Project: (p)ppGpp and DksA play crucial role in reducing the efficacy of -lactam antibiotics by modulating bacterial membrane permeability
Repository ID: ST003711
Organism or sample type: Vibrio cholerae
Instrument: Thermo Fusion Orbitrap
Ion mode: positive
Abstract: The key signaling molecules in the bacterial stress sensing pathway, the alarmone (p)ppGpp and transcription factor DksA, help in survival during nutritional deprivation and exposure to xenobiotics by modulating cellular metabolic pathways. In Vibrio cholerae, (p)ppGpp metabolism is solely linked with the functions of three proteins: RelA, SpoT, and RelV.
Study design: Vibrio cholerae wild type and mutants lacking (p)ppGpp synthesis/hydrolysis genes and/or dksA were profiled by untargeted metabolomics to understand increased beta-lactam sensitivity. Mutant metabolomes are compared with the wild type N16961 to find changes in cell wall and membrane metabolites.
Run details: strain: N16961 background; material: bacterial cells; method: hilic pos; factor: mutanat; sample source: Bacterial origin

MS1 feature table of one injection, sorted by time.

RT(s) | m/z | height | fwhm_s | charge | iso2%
367 | 146.0811 | 4.8e4 | 9 | - | -
367 | 262.1034 | 4.4e4 | 7 | - | -
367 | 327.1066 | 3.8e4 | 7 | - | -
367 | 352.0904 | 3.5e4 | 9 | - | -
367 | 213.0982 | 3.1e4 | 7 | - | -
367 | 285.0981 | 2.9e4 | 9 | - | -
367 | 117.0659 | 2.6e4 | 9 | - | -
367 | 384.1879 | 2.5e4 | 12 | - | -
367 | 132.0768 | 2.5e4 | 9 | - | -
367 | 232.0816 | 2.0e4 | 11 | - | -
367 | 130.0673 | 1.7e4 | 7 | - | -
367 | 164.0917 | 1.6e4 | 14 | - | -
367 | 256.0694 | 1.1e4 | 16 | - | -
367 | 213.2325 | 9.9e3 | 11 | - | -
367 | 251.2047 | 9.5e3 | 83 | - | -
369 | 144.0656 | 7.7e4 | 12 | - | -
369 | 276.1191 | 7.6e4 | 7 | - | -
369 | 332.0754 | 7.4e4 | 9 | - | -
369 | 365.1054 | 7.4e4 | 7 | - | -
369 | 472.0963 | 6.9e4 | 5 | - | -
369 | 314.0749 | 6.0e4 | 5 | - | -
369 | 134.0449 | 5.6e4 | 9 | - | -
369 | 846.3130 | 5.0e4 | 5 | - | -
369 | 620.1001 | 4.6e4 | 7 | - | -
369 | 74.0602 | 4.5e4 | 60 | - | -
369 | 315.1087 | 4.4e4 | 9 | - | -
369 | 728.2272 | 3.3e4 | 7 | - | -
369 | 304.1503 | 3.1e4 | 11 | - | -
369 | 422.0360 | 2.5e4 | 12 | - | -
370 | 306.1296 | 7.5e4 | 7 | - | -
370 | 331.0538 | 6.9e4 | 11 | - | -
370 | 382.1722 | 6.4e4 | 7 | - | -
370 | 246.9171 | 6.1e4 | 9 | - | -
370 | 386.0263 | 5.3e4 | 9 | - | -
370 | 737.3201 | 3.4e4 | 9 | - | -
370 | 344.0856 | 3.3e4 | 7 | - | -
370 | 213.1234 | 3.2e4 | 16 | - | -
370 | 678.3426 | 2.8e4 | 7 | - | -
370 | 230.9432 | 1.9e4 | 9 | - | -
370 | 362.9992 | 1.7e4 | 7 | - | -
